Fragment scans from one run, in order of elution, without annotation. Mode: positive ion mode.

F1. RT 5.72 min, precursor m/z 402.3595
peaks = [
    (90.0936,11),
    (130.0769,10),
    (146.1099,10),
    (148.9382,12),
    (158.9629,13),
    (168.9569,12),
    (208.1085,15),
    (218.1465,15),
    (228.9025,10),
    (237.0896,13),
    (237.9300,15),
    (240.8864,18),
    (261.1420,10),
    (263.1560,10),
    (267.0609,12),
    (279.1974,12),
    (281.2297,11),
    (283.2631,100),
    (283.3029,12),
    (284.2638,28),
    (286.2079,10),
    (289.1989,11),
    (295.2036,11),
    (306.8470,14),
    (359.2550,13),
    (372.2108,10),
    (377.2657,13),
    (395.0045,11)
]

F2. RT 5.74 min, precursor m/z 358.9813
peaks = [
    (102.1005,14),
    (108.9612,16),
    (115.0544,14),
    (116.0528,100),
    (130.0747,6),
    (140.1480,19),
    (155.9387,11),
    (167.9545,17),
    (192.0757,9),
    (196.8606,13),
    (218.9793,9),
    (228.0363,14),
    (228.9538,15),
    (229.9668,6),
    (239.1136,10),
    (264.9899,10),
    (283.2829,20),
    (294.1925,13),
    (298.2207,11),
    (299.1976,11),
    (302.1967,7),
    (332.2084,12),
    (335.1168,10),
    (339.1549,12)
]

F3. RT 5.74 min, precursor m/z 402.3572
peaks = [
    (105.0761,34),
    (114.0192,28),
    (116.0536,29),
    (123.1154,25),
    (160.9895,28),
    (179.0852,36),
    (185.1172,35),
    (194.0502,27),
    (197.9791,19),
    (198.0940,24),
    (206.0065,35),
    (210.9578,23),
    (225.1153,33),
    (233.0861,26),
    (233.1407,18),
    (252.2300,20),
    (254.1460,33),
    (255.1496,25),
    (282.1651,28),
    (283.1566,20),
    (283.2646,100),
    (284.2580,25),
    (284.2670,21),
    (291.8927,19),
    (299.0255,16),
    (319.1174,18),
    (324.1431,30),
    (359.2702,25)
]

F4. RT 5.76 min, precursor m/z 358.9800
peaks = [
    (105.0721,18),
    (112.0535,19),
    (113.8642,8),
    (115.9657,17),
    (116.0524,100),
    (130.0702,21),
    (143.9982,17),
    (158.0959,22),
    (161.9480,17),
    (173.1268,17),
    (177.0031,18),
    (177.9762,17),
    (180.9357,18),
    (195.9872,20),
    (204.0827,15),
    (221.2791,12),
    (226.8683,18),
    (229.9759,14),
    (231.1091,20),
    (239.9730,19),
    (269.1042,15),
    (270.2252,26),
    (275.1484,18),
    (284.1880,17),
    (287.0808,7),
    (311.2979,9),
    (314.8723,19)
]

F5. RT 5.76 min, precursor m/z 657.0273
peaks = [
    (116.0540,68),
    (200.1132,15),
    (209.9530,16),
    (211.9534,13),
    (229.9824,31),
    (230.9730,22),
    (231.9630,25),
    (239.9752,23),
    (241.9684,15),
    (255.0818,13),
    (281.9579,15),
    (285.0340,13),
    (286.0330,17),
    (337.1017,12),
    (358.9808,100),
    (359.9796,25),
    (360.8942,13),
    (360.9771,96),
    (361.9829,13),
    (362.0218,15),
    (362.9765,22),
    (363.4243,13),
    (384.7987,13),
    (389.9459,14),
    (438.2842,16),
    (441.2977,13),
    (466.8475,16),
    (513.1871,14)
]

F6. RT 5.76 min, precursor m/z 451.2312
peaks = [
    (109.1088,4),
    (115.8853,2),
    (136.9340,10),
    (157.0866,3),
    (172.9566,15),
    (183.0002,17),
    (184.1112,18),
    (198.9661,18),
    (207.0877,4),
    (214.9017,16),
    (229.0713,20),
    (230.0121,13),
    (262.0015,5),
    (265.9952,17),
    (273.2699,16),
    (296.1963,14),
    (298.0214,14),
    (298.2310,10),
    (314.2087,16),
    (323.2335,11),
    (337.0506,24),
    (353.4131,15),
    (366.1841,13),
    (377.2619,10),
    (417.7960,15),
    (438.2092,7),
    (446.1819,13),
    (451.2290,100)
]

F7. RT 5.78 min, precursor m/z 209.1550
peaks = [
    (91.0520,18),
    (92.0614,18),
    (98.9852,24),
    (102.9771,19),
    (107.0847,20),
    (109.0713,25),
    (111.0821,22),
    (119.0847,26),
    (120.0910,16),
    (121.1008,18),
    (131.0981,17),
    (133.0996,21),
    (135.0897,18),
    (137.1343,22),
    (148.8362,19),
    (149.1374,20),
    (151.1131,25),
    (153.0914,17),
    (154.0653,16),
    (158.9127,23),
    (161.0915,35),
    (163.9091,19),
    (177.1275,17),
    (179.1076,100),
    (180.1131,17),
    (193.1252,16),
    (194.1329,29),
    (209.1566,81)
]

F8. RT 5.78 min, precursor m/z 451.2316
peaks = [
    (109.1045,10),
    (119.9995,10),
    (140.1432,8),
    (209.0915,6),
    (209.1664,11),
    (211.0502,7),
    (250.1794,6),
    (293.1452,10),
    (296.8610,8),
    (301.1215,8),
    (302.8923,7),
    (313.6654,4),
    (324.2288,7),
    (324.8599,10),
    (334.8616,5),
    (334.9526,10),
    (339.0740,10),
    (361.2722,4),
    (385.9198,7),
    (389.7728,6),
    (394.2729,10),
    (405.1516,8),
    (407.7999,11),
    (413.7416,12),
    (415.0583,11),
    (444.3716,6),
    (447.3553,3),
    (451.2277,100)
]

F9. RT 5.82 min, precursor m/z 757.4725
peaks = [
    (202.1820,33),
    (268.0373,30),
    (301.9854,20),
    (302.1618,22),
    (307.0770,23),
    (309.1277,24),
    (356.0817,25),
    (371.0480,19),
    (372.2087,23),
    (373.1135,26),
    (377.1572,21),
    (395.4632,23),
    (407.1798,19),
    (409.1794,24),
    (457.8217,23),
    (473.1638,21),
    (487.9672,18),
    (507.1852,18),
    (508.2974,20),
    (509.0245,19),
    (546.2554,27),
    (608.7936,18),
    (609.5550,28),
    (648.0696,21),
    (657.9567,21),
    (670.6887,18),
    (754.8101,32),
    (757.4672,100)
]

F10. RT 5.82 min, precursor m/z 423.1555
peaks = [
    (109.0983,53),
    (116.0535,37),
    (121.0613,53),
    (138.1219,46),
    (147.0641,51),
    (152.1100,49),
    (166.1513,34),
    (180.0104,40),
    (201.9868,46),
    (219.1411,100),
    (233.0615,30),
    (235.1841,56),
    (237.8746,47),
    (256.0148,34),
    (264.1156,42),
    (273.9505,33),
    (281.1465,54),
    (297.1112,34),
    (314.8861,33),
    (323.1223,43),
    (331.2148,33),
    (354.1689,31),
    (357.3560,37),
    (362.2790,36),
    (366.2370,42),
    (376.3189,47),
    (378.8869,41),
    (401.1114,42)
]

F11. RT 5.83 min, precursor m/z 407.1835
peaks = [
    (72.0622,42),
    (110.0608,35),
    (132.0980,52),
    (145.0987,40),
    (156.0926,37),
    (159.9480,28),
    (165.0627,32),
    (179.1062,36),
    (185.0168,41),
    (197.0167,33),
    (203.0886,70),
    (237.1660,34),
    (261.9077,31),
    (267.8646,31),
    (272.1520,45),
    (275.0094,35),
    (275.1349,28),
    (277.0894,33),
    (281.1553,47),
    (285.9485,51),
    (293.1586,34),
    (313.0980,30),
    (314.2224,32),
    (323.2084,37),
    (337.1232,36),
    (363.0597,30),
    (405.3436,38),
    (407.1787,100)
]

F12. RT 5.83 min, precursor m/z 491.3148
peaks = [
    (108.0820,9),
    (116.0470,11),
    (128.9579,10),
    (192.1996,12),
    (200.1016,9),
    (235.0162,9),
    (238.1417,9),
    (255.1969,12),
    (257.1507,100),
    (258.1559,27),
    (272.1547,9),
    (272.1980,11),
    (273.1511,9),
    (274.7883,11),
    (275.1648,15),
    (281.0993,9),
    (288.1740,10),
    (303.1935,10),
    (339.0701,10),
    (366.6827,11),
    (371.7230,13),
    (372.2566,11),
    (372.7300,9),
    (376.6586,11),
    (380.7253,12),
    (404.0703,10),
    (407.1885,10),
    (489.2910,9)
]

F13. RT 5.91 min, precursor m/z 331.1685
peaks = [
    (47.0442,15),
    (91.0539,34),
    (107.0623,15),
    (109.0255,16),
    (109.0671,15),
    (116.0642,19),
    (117.0699,14),
    (119.0877,17),
    (121.0701,24),
    (121.0986,18),
    (151.1004,14),
    (183.0647,16),
    (187.0142,50),
    (199.0193,14),
    (203.0688,14),
    (215.0504,18),
    (219.0408,100),
    (220.0489,23),
    (240.1517,13),
    (240.2742,31),
    (243.0836,29),
    (249.9151,18),
    (265.1777,16),
    (273.1874,16),
    (275.0921,15),
    (287.2223,18),
    (295.1967,14),
    (315.1547,14)
]

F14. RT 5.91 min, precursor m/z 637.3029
peaks = [
    (204.9621,36),
    (264.0316,42),
    (265.1388,31),
    (291.3215,34),
    (305.1201,27),
    (307.1172,31),
    (307.1519,31),
    (309.2153,25),
    (311.2450,28),
    (322.1361,36),
    (343.1873,25),
    (351.1267,37),
    (353.1484,52),
    (354.1728,35),
    (355.1398,36),
    (379.1738,27),
    (414.4784,60),
    (442.5065,36),
    (447.1533,28),
    (451.4902,35),
    (489.2387,43),
    (508.7823,29),
    (510.0310,32),
    (511.3354,47),
    (522.1891,36),
    (584.0980,32),
    (635.2544,25),
    (635.4405,100)
]

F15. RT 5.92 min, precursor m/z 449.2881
peaks = [
    (122.0950,9),
    (149.8602,10),
    (154.8643,8),
    (155.0676,14),
    (156.9917,9),
    (157.0815,11),
    (157.9708,8),
    (158.9705,12),
    (193.0561,10),
    (202.1057,10),
    (205.0676,13),
    (214.1204,11),
    (215.0884,11),
    (228.1714,7),
    (241.1954,7),
    (246.1319,10),
    (258.1914,7),
    (284.1712,9),
    (285.0240,11),
    (327.1743,11),
    (334.1082,11),
    (337.1601,7),
    (359.2625,7),
    (401.1714,9),
    (408.1457,10),
    (423.1707,8),
    (447.2923,8),
    (449.2841,100)
]

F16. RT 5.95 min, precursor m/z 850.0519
peaks = [
    (123.1154,25),
    (200.9615,16),
    (258.9179,16),
    (297.9560,17),
    (298.9669,18),
    (330.9399,26),
    (336.8386,20),
    (350.9814,21),
    (368.3571,22),
    (451.9342,19),
    (468.9613,24),
    (471.9540,24),
    (486.7110,18),
    (506.9571,20),
    (509.4113,23),
    (514.1163,17),
    (563.9580,18),
    (567.8110,19),
    (583.9637,18),
    (591.1277,28),
    (624.2717,20),
    (650.1188,21),
    (652.7450,20),
    (660.7220,23),
    (675.9728,65),
    (752.8733,24),
    (808.0067,100),
    (809.0044,33)
]

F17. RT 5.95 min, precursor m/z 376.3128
peaks = [
    (54.0078,17),
    (102.0915,25),
    (107.0871,19),
    (113.1072,29),
    (114.9178,17),
    (121.0702,21),
    (123.1164,18),
    (124.1156,21),
    (140.1465,27),
    (149.0257,23),
    (156.1450,15),
    (166.1591,18),
    (193.0755,21),
    (202.1053,22),
    (205.9550,19),
    (220.1117,28),
    (251.1406,14),
    (254.1618,18),
    (293.1726,15),
    (299.1046,21),
    (311.2938,100),
    (312.2888,16),
    (313.1964,26),
    (332.2047,16),
    (357.9962,18),
    (368.3551,37),
    (369.3619,43),
    (370.3570,18)
]

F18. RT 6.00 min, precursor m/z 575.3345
peaks = [
    (120.1259,8),
    (161.0954,8),
    (179.0797,7),
    (232.1722,8),
    (233.1911,8),
    (235.1764,9),
    (244.0225,8),
    (254.8475,8),
    (259.0972,8),
    (259.1420,7),
    (277.1753,8),
    (291.2196,7),
    (294.2025,8),
    (296.1584,8),
    (299.1597,100),
    (300.1686,29),
    (316.1589,8),
    (317.1716,18),
    (317.3526,8),
    (318.1737,12),
    (321.1336,8),
    (335.1238,9),
    (357.9923,8),
    (367.1480,10),
    (367.9379,7),
    (370.0291,8),
    (385.8338,8),
    (386.0919,9)
]

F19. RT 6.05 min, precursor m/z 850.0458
peaks = [
    (45.9220,20),
    (135.0030,23),
    (185.8733,25),
    (202.1057,20),
    (236.9455,21),
    (286.8716,21),
    (288.9756,19),
    (311.2731,20),
    (360.9318,21),
    (368.3471,28),
    (368.9197,24),
    (417.7917,17),
    (429.8746,21),
    (432.9337,21),
    (526.8340,25),
    (531.3433,17),
    (556.3260,21),
    (559.3957,23),
    (594.9127,19),
    (594.9904,18),
    (606.7086,19),
    (632.8289,19),
    (666.1917,21),
    (675.9681,22),
    (706.4132,17),
    (807.9961,100),
    (809.0104,27),
    (828.2353,17)
]

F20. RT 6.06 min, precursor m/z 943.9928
peaks = [
    (107.9682,36),
    (158.9704,31),
    (159.0005,34),
    (216.8901,34),
    (275.9014,42),
    (279.2271,36),
    (312.0741,44),
    (337.2805,36),
    (361.2342,32),
    (422.3316,35),
    (450.0365,59),
    (510.9752,29),
    (526.8885,35),
    (531.7055,27),
    (575.7296,29),
    (619.8532,33),
    (642.2510,29),
    (652.6224,38),
    (685.4160,31),
    (685.7717,30),
    (687.4405,33),
    (758.8533,29),
    (774.2381,25),
    (789.1062,31),
    (818.5775,29),
    (857.9958,34),
    (882.8272,26),
    (944.0049,100)
]

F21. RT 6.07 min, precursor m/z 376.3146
peaks = [
    (102.0913,82),
    (109.1024,18),
    (119.0333,17),
    (123.1175,38),
    (160.9893,14),
    (165.9641,19),
    (174.0549,17),
    (184.1839,24),
    (202.1113,19),
    (214.0475,14),
    (223.8477,16),
    (224.9867,18),
    (228.1141,16),
    (250.9417,17),
    (272.1061,17),
    (290.2049,16),
    (300.1826,17),
    (302.1964,16),
    (303.2075,16),
    (306.8573,16),
    (309.1172,16),
    (310.9710,20),
    (311.3011,100),
    (312.2938,17),
    (334.1298,20),
    (334.9088,16),
    (368.3506,36),
    (369.3489,16)
]

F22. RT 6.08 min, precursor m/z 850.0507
peaks = [
    (57.0816,31),
    (106.9964,23),
    (202.1141,25),
    (232.9278,29),
    (234.1292,25),
    (250.9228,38),
    (275.8948,33),
    (311.2870,32),
    (321.9606,31),
    (365.1257,28),
    (366.9763,25),
    (368.3445,25),
    (386.1738,25),
    (394.3439,36),
    (429.9487,27),
    (460.8161,32),
    (471.8400,25),
    (473.7355,29),
    (544.0156,31),
    (561.1338,29),
    (579.7288,24),
    (585.9464,27),
    (631.7526,31),
    (675.9851,61),
    (761.6026,25),
    (807.9949,100),
    (808.9696,44),
    (809.0074,27)
]

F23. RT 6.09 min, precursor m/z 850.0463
peaks = [
    (66.0063,26),
    (72.9588,27),
    (120.0779,34),
    (155.9802,30),
    (166.1539,22),
    (248.9167,32),
    (285.1952,28),
    (301.1974,22),
    (305.0575,28),
    (321.9428,31),
    (328.1432,25),
    (348.9632,26),
    (359.9455,24),
    (388.9754,34),
    (391.2239,27),
    (479.7848,27),
    (509.3076,26),
    (563.9567,34),
    (572.2059,26),
    (658.0078,26),
    (665.1028,30),
    (676.0039,28),
    (676.9723,27),
    (677.4476,26),
    (695.9675,23),
    (807.9967,100),
    (810.0059,25),
    (836.4921,26)
]

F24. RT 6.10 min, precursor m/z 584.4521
peaks = [
    (102.1044,26),
    (129.9861,28),
    (145.0473,34),
    (171.0276,22),
    (203.0830,28),
    (217.1540,22),
    (223.0653,28),
    (229.0530,22),
    (236.9761,29),
    (242.1544,28),
    (269.1660,24),
    (277.1558,27),
    (281.9409,24),
    (283.2659,21),
    (284.2750,21),
    (285.9621,28),
    (300.2793,22),
    (303.1521,23),
    (335.1456,39),
    (340.3204,100),
    (341.3147,37),
    (341.3513,30),
    (343.9103,24),
    (366.3372,29),
    (371.1519,26),
    (372.1607,26),
    (445.2109,26),
    (451.4436,37)
]

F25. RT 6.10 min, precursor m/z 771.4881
peaks = [
    (150.9219,13),
    (152.1100,14),
    (184.1705,16),
    (214.9715,15),
    (236.0395,14),
    (243.9499,12),
    (245.1398,14),
    (258.1401,14),
    (284.2750,14),
    (312.0284,17),
    (371.1670,15),
    (492.1440,13),
    (496.8264,12),
    (511.1778,12),
    (518.1310,16),
    (525.0947,15),
    (545.7347,12),
    (569.5334,14),
    (578.3544,13),
    (588.8213,13),
    (602.8369,13),
    (618.8380,16),
    (644.2096,13),
    (645.3012,21),
    (687.3884,13),
    (767.3147,14),
    (767.4746,13),
    (771.4850,100)
]

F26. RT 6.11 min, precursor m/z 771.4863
peaks = [
    (133.0858,10),
    (158.9654,9),
    (170.0893,10),
    (170.1905,11),
    (243.1124,9),
    (293.1962,8),
    (301.1525,9),
    (303.1348,10),
    (320.1419,9),
    (335.1165,10),
    (340.3211,12),
    (367.1175,12),
    (369.2025,9),
    (371.1516,11),
    (392.7528,8),
    (402.2483,11),
    (419.1718,12),
    (444.1407,9),
    (457.3663,9),
    (512.9613,12),
    (523.2812,11),
    (618.7236,11),
    (684.0737,9),
    (695.2431,12),
    (714.6680,9),
    (719.8223,12),
    (727.8918,15),
    (771.4839,100)
]

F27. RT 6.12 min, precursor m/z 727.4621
peaks = [
    (135.0955,9),
    (156.0703,7),
    (164.0110,7),
    (193.0754,6),
    (200.0905,7),
    (218.0759,7),
    (228.1322,6),
    (272.1555,6),
    (288.1620,8),
    (303.1487,13),
    (331.1750,7),
    (345.0407,7),
    (375.2233,8),
    (428.1967,6),
    (463.2889,12),
    (463.3275,8),
    (494.7923,8),
    (498.3582,6),
    (551.1554,9),
    (558.8026,10),
    (618.8825,6),
    (641.3468,8),
    (642.3621,6),
    (687.8686,7),
    (697.7381,11),
    (724.9683,7),
    (725.7027,7),
    (727.4556,100)
]

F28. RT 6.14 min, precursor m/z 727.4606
peaks = [
    (55.0557,5),
    (127.0328,4),
    (199.0924,5),
    (226.9584,6),
    (230.1116,4),
    (262.1109,4),
    (279.0610,5),
    (301.1431,11),
    (302.1308,4),
    (327.9414,5),
    (357.9057,4),
    (376.4427,4),
    (392.0867,5),
    (403.3149,4),
    (416.4057,5),
    (417.0070,5),
    (439.8812,4),
    (447.2712,4),
    (463.2482,5),
    (488.9439,4),
    (498.7538,4),
    (530.1283,4),
    (560.0267,5),
    (636.7603,4),
    (641.3492,7),
    (688.3857,5),
    (707.4240,5),
    (727.4579,100)
]

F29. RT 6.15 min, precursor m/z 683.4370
peaks = [
    (82.0416,4),
    (156.0803,4),
    (169.0837,3),
    (230.1146,5),
    (232.0934,5),
    (233.1285,3),
    (259.1100,4),
    (283.0449,3),
    (287.1683,3),
    (288.1675,4),
    (297.0737,3),
    (297.8803,3),
    (325.8723,3),
    (331.1729,4),
    (341.2030,4),
    (350.2248,4),
    (380.9392,4),
    (528.4524,3),
    (552.5021,3),
    (573.5972,3),
    (597.3331,13),
    (598.3470,4),
    (619.4225,4),
    (676.8419,4),
    (679.4852,4),
    (680.4512,3),
    (680.4841,3),
    (683.4350,100)
]

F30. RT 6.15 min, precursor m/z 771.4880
peaks = [
    (83.1014,42),
    (128.9512,26),
    (186.9848,36),
    (192.9289,21),
    (210.9895,21),
    (231.2330,33),
    (241.1211,25),
    (301.1410,53),
    (332.9486,29),
    (353.1884,23),
    (362.2830,34),
    (381.1219,22),
    (384.2600,23),
    (407.1371,21),
    (413.8145,24),
    (423.3590,29),
    (441.2473,24),
    (456.9494,33),
    (463.2549,24),
    (484.0230,29),
    (495.4258,34),
    (539.9663,23),
    (541.1092,21),
    (555.4392,25),
    (587.4025,49),
    (741.7250,29),
    (769.4556,27),
    (771.4916,100)
]

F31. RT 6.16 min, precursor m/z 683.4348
peaks = [
    (44.9854,6),
    (139.0750,5),
    (142.0582,5),
    (153.9492,5),
    (162.0669,6),
    (215.0893,7),
    (216.0977,6),
    (258.1369,5),
    (273.1413,5),
    (287.1547,5),
    (289.2090,5),
    (299.0493,6),
    (300.2724,5),
    (336.9589,5),
    (340.3196,10),
    (352.9340,5),
    (362.9005,5),
    (379.9919,5),
    (391.2003,6),
    (436.8183,5),
    (477.6510,5),
    (518.1763,6),
    (534.5962,5),
    (544.3361,6),
    (597.3277,7),
    (599.3285,9),
    (601.2498,5),
    (683.4328,100)
]

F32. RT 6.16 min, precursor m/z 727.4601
peaks = [
    (84.0475,11),
    (111.0507,12),
    (227.0243,11),
    (229.0982,12),
    (231.1059,15),
    (240.8708,12),
    (254.0981,11),
    (262.9815,13),
    (270.7913,14),
    (279.0533,11),
    (300.0862,14),
    (301.1367,19),
    (303.1244,13),
    (306.9062,11),
    (315.1864,12),
    (331.0084,11),
    (342.1704,14),
    (374.9149,12),
    (379.4528,12),
    (398.3777,16),
    (413.2679,11),
    (435.0149,14),
    (507.2838,13),
    (559.2119,13),
    (593.3552,14),
    (614.4492,13),
    (685.4498,15),
    (727.4599,100)
]

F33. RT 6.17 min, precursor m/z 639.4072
peaks = [
    (127.0363,4),
    (171.0666,4),
    (186.0889,3),
    (216.0936,4),
    (230.1115,4),
    (235.0346,4),
    (279.0630,4),
    (280.0626,4),
    (282.0044,4),
    (297.0804,3),
    (301.1449,9),
    (302.1515,5),
    (310.0872,3),
    (353.8843,5),
    (360.3232,4),
    (361.1888,5),
    (382.1093,4),
    (399.1805,3),
    (421.0279,5),
    (507.4901,4),
    (513.2733,6),
    (540.4749,3),
    (553.3013,15),
    (553.6486,4),
    (615.1401,3),
    (636.3834,3),
    (636.8052,4),
    (639.4089,100)
]

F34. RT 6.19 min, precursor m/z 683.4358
peaks = [
    (113.0246,16),
    (119.8839,20),
    (123.1197,15),
    (183.0970,14),
    (186.0904,13),
    (187.1123,15),
    (218.2787,13),
    (243.1557,14),
    (270.9615,15),
    (280.9625,13),
    (291.0395,15),
    (293.0598,15),
    (303.1451,17),
    (340.3220,17),
    (384.1466,17),
    (394.2056,13),
    (435.2134,16),
    (439.2759,15),
    (453.0984,15),
    (454.0479,17),
    (462.2056,14),
    (500.1591,14),
    (607.3837,13),
    (647.4921,15),
    (674.2912,15),
    (680.4543,20),
    (681.4666,18),
    (683.4313,100)
]

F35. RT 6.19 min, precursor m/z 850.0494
peaks = [
    (144.8902,22),
    (193.9474,20),
    (202.1226,19),
    (226.0477,25),
    (236.9546,22),
    (297.0117,27),
    (301.1275,22),
    (337.8691,23),
    (339.9576,25),
    (348.9556,20),
    (405.8808,28),
    (414.7987,24),
    (444.9337,22),
    (460.9983,22),
    (474.2901,21),
    (523.9544,22),
    (543.9520,25),
    (563.9644,34),
    (566.9476,19),
    (626.8347,21),
    (655.9416,19),
    (690.6273,24),
    (719.0320,22),
    (738.0919,19),
    (806.6461,26),
    (807.9981,100),
    (809.0112,43),
    (810.0186,19)
]

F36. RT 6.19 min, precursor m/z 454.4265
peaks = [
    (75.0390,43),
    (83.0723,39),
    (91.9449,43),
    (102.0943,28),
    (110.0984,38),
    (127.0035,30),
    (128.9624,33),
    (148.0771,27),
    (149.1349,41),
    (158.0807,36),
    (176.0668,41),
    (204.1024,30),
    (216.1198,26),
    (233.2043,40),
    (248.9971,47),
    (277.0994,30),
    (291.1482,28),
    (297.2803,85),
    (312.2931,33),
    (315.1050,38),
    (323.2439,30),
    (349.0932,30),
    (354.3335,100),
    (355.3422,51),
    (361.8283,33),
    (375.0293,34),
    (395.2218,29),
    (452.3574,29)
]

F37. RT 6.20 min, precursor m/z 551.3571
peaks = [
    (97.8933,6),
    (97.9523,7),
    (114.9669,5),
    (139.0029,6),
    (142.8492,6),
    (156.0778,8),
    (171.0601,8),
    (178.8907,6),
    (185.0834,6),
    (186.0959,6),
    (205.1047,6),
    (215.0890,6),
    (216.0907,6),
    (258.9659,7),
    (260.1587,8),
    (268.1320,6),
    (287.1534,6),
    (301.1353,5),
    (354.7386,6),
    (433.9531,6),
    (444.7997,6),
    (453.9422,6),
    (465.2459,19),
    (466.2469,6),
    (475.7306,6),
    (490.7632,6),
    (527.6795,6),
    (551.3582,100)
]

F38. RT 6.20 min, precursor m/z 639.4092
peaks = [
    (95.0141,12),
    (141.0518,10),
    (173.0718,13),
    (199.1012,12),
    (200.0905,14),
    (202.0803,12),
    (220.9392,10),
    (243.1217,15),
    (247.0820,10),
    (247.1196,10),
    (264.9477,10),
    (266.9178,13),
    (273.1250,11),
    (277.8654,10),
    (278.0048,15),
    (287.1431,16),
    (301.1422,11),
    (347.1699,10),
    (364.2479,12),
    (376.1956,11),
    (391.1965,11),
    (404.8753,10),
    (459.2497,10),
    (475.1187,10),
    (496.5650,12),
    (553.3096,19),
    (573.5448,13),
    (639.4105,100)
]

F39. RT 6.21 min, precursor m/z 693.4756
peaks = [
    (128.9535,5),
    (131.9655,7),
    (220.9244,8),
    (226.9584,5),
    (251.0207,4),
    (301.1404,5),
    (325.2618,7),
    (352.0560,4),
    (352.1643,4),
    (375.7942,6),
    (388.2811,4),
    (406.2460,5),
    (414.2722,4),
    (419.1860,5),
    (428.0939,6),
    (435.0109,7),
    (443.9019,6),
    (478.4911,5),
    (481.8405,4),
    (504.6830,5),
    (509.5054,5),
    (511.2635,5),
    (525.2764,5),
    (603.7513,5),
    (626.2722,5),
    (629.5288,5),
    (636.3034,4),
    (693.4725,100)
]

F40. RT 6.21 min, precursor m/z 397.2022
peaks = [
    (60.9597,34),
    (90.1182,44),
    (91.0672,43),
    (103.9570,34),
    (105.0719,48),
    (107.0911,32),
    (127.8844,42),
    (131.0024,35),
    (135.0829,100),
    (141.0022,38),
    (149.0961,41),
    (156.0903,38),
    (161.1056,27),
    (169.0009,53),
    (182.0483,51),
    (187.1128,38),
    (205.0562,65),
    (217.1101,39),
    (228.1654,53),
    (231.8691,28),
    (251.0680,43),
    (257.1307,35),
    (288.1068,33),
    (295.1934,37),
    (302.9859,28),
    (327.1922,42),
    (378.2327,33),
    (383.1723,45)
]

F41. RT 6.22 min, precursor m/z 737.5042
peaks = [
    (135.0007,40),
    (193.9254,32),
    (202.0774,29),
    (260.9201,28),
    (267.0901,32),
    (297.0668,56),
    (337.0760,30),
    (340.2001,41),
    (344.1135,41),
    (345.2479,34),
    (357.2321,54),
    (367.2549,27),
    (389.1797,36),
    (392.2877,30),
    (400.8765,28),
    (406.1458,36),
    (411.7482,30),
    (433.2029,31),
    (435.1895,32),
    (465.2189,32),
    (481.3426,27),
    (557.7024,34),
    (571.2925,36),
    (600.1086,31),
    (637.7601,32),
    (639.0928,27),
    (693.5861,32),
    (737.4960,100)
]

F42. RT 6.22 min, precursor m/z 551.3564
peaks = [
    (113.0627,4),
    (123.1264,5),
    (127.0492,4),
    (149.9503,4),
    (155.0681,5),
    (159.0055,4),
    (171.0639,7),
    (186.0906,5),
    (199.0941,13),
    (236.1741,4),
    (243.1248,5),
    (271.1440,6),
    (286.9120,4),
    (287.1548,4),
    (297.1971,4),
    (303.1360,4),
    (338.1144,4),
    (339.1802,4),
    (354.3392,6),
    (424.8590,4),
    (425.2123,6),
    (426.2139,6),
    (437.9297,4),
    (440.6954,5),
    (465.2441,15),
    (466.2296,8),
    (548.4580,5),
    (551.3537,100)
]

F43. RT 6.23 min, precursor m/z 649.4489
peaks = [
    (129.9883,5),
    (149.1301,4),
    (166.1000,6),
    (221.0841,4),
    (226.9434,5),
    (235.0742,6),
    (256.9934,4),
    (266.8721,4),
    (333.0757,4),
    (355.2185,5),
    (358.3011,4),
    (366.1609,5),
    (370.9254,4),
    (374.8417,6),
    (377.8185,5),
    (393.2973,4),
    (414.8515,5),
    (416.9580,5),
    (441.9832,6),
    (472.2077,4),
    (488.7986,5),
    (495.1599,4),
    (514.6892,4),
    (542.1002,4),
    (588.4785,4),
    (616.2780,6),
    (620.7109,4),
    (649.4484,100)
]

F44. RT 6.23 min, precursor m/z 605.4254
peaks = [
    (133.0927,8),
    (158.9629,6),
    (163.0464,5),
    (170.8116,6),
    (203.0149,5),
    (210.7611,5),
    (216.1228,7),
    (221.9283,10),
    (245.0495,6),
    (289.2597,6),
    (299.0631,9),
    (299.9104,7),
    (314.8332,8),
    (315.2008,6),
    (319.1740,7),
    (324.2144,6),
    (371.2097,5),
    (414.8271,5),
    (419.2166,6),
    (438.2588,6),
    (516.4562,7),
    (517.2706,6),
    (541.0257,7),
    (551.9079,6),
    (561.4781,5),
    (581.8489,7),
    (586.1055,5),
    (605.4203,100)
]

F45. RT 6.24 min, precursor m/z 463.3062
peaks = [
    (105.0679,15),
    (116.0642,18),
    (126.0633,14),
    (127.0389,16),
    (155.9758,20),
    (157.8907,13),
    (179.1116,16),
    (199.0951,14),
    (212.8495,13),
    (215.0766,15),
    (222.9851,19),
    (231.0998,13),
    (255.0762,17),
    (255.2289,12),
    (285.1852,15),
    (317.7179,16),
    (337.1545,12),
    (337.1855,14),
    (342.2293,14),
    (347.8079,18),
    (377.2010,28),
    (381.1645,14),
    (382.1988,13),
    (430.1469,17),
    (439.1843,13),
    (446.2909,14),
    (461.2606,12),
    (463.3024,100)
]

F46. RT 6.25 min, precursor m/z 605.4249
peaks = [
    (232.1296,5),
    (263.1558,4),
    (263.8407,5),
    (274.9303,4),
    (284.0468,6),
    (297.7325,4),
    (312.2499,4),
    (314.3071,5),
    (315.1930,23),
    (316.1128,4),
    (316.1970,11),
    (317.0724,4),
    (317.1978,5),
    (323.8418,6),
    (325.1001,5),
    (333.2463,4),
    (348.1196,5),
    (373.0443,4),
    (392.8593,5),
    (425.7537,6),
    (436.2236,4),
    (499.5361,4),
    (500.7513,4),
    (502.8288,4),
    (520.3804,4),
    (521.2479,4),
    (539.9752,5),
    (605.4229,100)
]

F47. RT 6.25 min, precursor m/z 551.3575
peaks = [
    (93.0705,22),
    (95.0121,33),
    (121.1336,28),
    (128.1050,24),
    (156.0728,33),
    (183.9625,22),
    (184.9599,31),
    (214.9919,26),
    (256.1581,22),
    (259.1210,23),
    (267.1290,24),
    (273.1551,27),
    (274.1290,24),
    (309.0542,26),
    (314.6671,28),
    (316.1800,22),
    (317.0937,31),
    (321.2146,28),
    (341.9158,22),
    (386.1543,22),
    (395.4869,23),
    (407.1729,31),
    (407.2935,28),
    (430.4234,30),
    (454.9517,30),
    (507.3644,28),
    (549.3426,25),
    (551.3546,100)
]

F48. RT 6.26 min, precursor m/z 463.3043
peaks = [
    (85.9245,11),
    (111.0339,9),
    (127.0335,8),
    (128.9534,9),
    (156.0703,8),
    (171.9424,10),
    (174.1311,6),
    (196.1099,8),
    (199.0979,7),
    (216.8373,9),
    (247.8584,6),
    (259.1740,7),
    (275.1613,8),
    (281.9643,9),
    (286.1135,8),
    (288.0187,8),
    (293.1484,7),
    (321.2146,7),
    (323.0579,9),
    (327.3468,6),
    (337.2695,8),
    (358.2181,8),
    (364.4377,9),
    (375.2116,9),
    (377.1874,7),
    (419.1792,8),
    (425.1544,9),
    (463.3025,100)
]

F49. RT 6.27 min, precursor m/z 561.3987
peaks = [
    (159.1160,4),
    (212.0924,4),
    (216.8140,5),
    (225.0823,3),
    (243.1807,4),
    (248.1280,4),
    (250.1732,4),
    (265.1518,4),
    (271.1649,4),
    (273.9973,4),
    (329.0380,4),
    (356.1307,5),
    (365.2324,4),
    (391.0745,4),
    (393.2223,4),
    (394.2232,3),
    (398.2269,4),
    (404.8792,5),
    (411.1951,3),
    (425.1464,5),
    (429.7839,4),
    (450.4928,4),
    (452.8488,4),
    (498.3005,4),
    (517.3794,4),
    (520.9665,3),
    (545.9580,6),
    (561.3958,100)
]

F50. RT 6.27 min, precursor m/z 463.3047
peaks = [
    (127.0328,10),
    (133.1088,13),
    (140.8958,10),
    (173.1215,8),
    (179.0398,9),
    (179.1623,14),
    (185.1079,8),
    (188.0668,8),
    (199.0923,10),
    (202.9413,12),
    (205.0904,11),
    (216.1697,15),
    (243.0907,9),
    (268.0114,10),
    (272.0275,13),
    (274.0929,13),
    (278.2039,10),
    (279.1441,10),
    (286.8783,8),
    (290.7342,14),
    (337.1574,10),
    (339.2353,10),
    (345.0519,9),
    (377.1909,17),
    (402.3402,10),
    (419.1597,9),
    (434.1894,10),
    (463.3053,100)
]

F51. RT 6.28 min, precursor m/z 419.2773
peaks = [
    (120.0801,19),
    (128.0352,17),
    (163.0290,14),
    (171.1057,21),
    (183.0971,14),
    (197.1901,19),
    (199.1513,17),
    (218.7495,22),
    (224.1189,15),
    (225.1480,16),
    (225.9102,15),
    (228.2586,14),
    (233.0069,15),
    (283.2718,20),
    (288.1168,18),
    (292.1238,17),
    (301.1974,15),
    (313.2074,17),
    (321.1399,25),
    (330.1835,15),
    (333.1738,20),
    (340.2331,17),
    (358.9004,18),
    (378.1707,19),
    (398.2626,26),
    (405.7327,24),
    (416.2229,17),
    (419.2779,100)
]

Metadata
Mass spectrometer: maXis
Dose: 10 µM
Extract: methanol
Run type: standard
Project: NIH Pharmacologically Active Library
MassIVE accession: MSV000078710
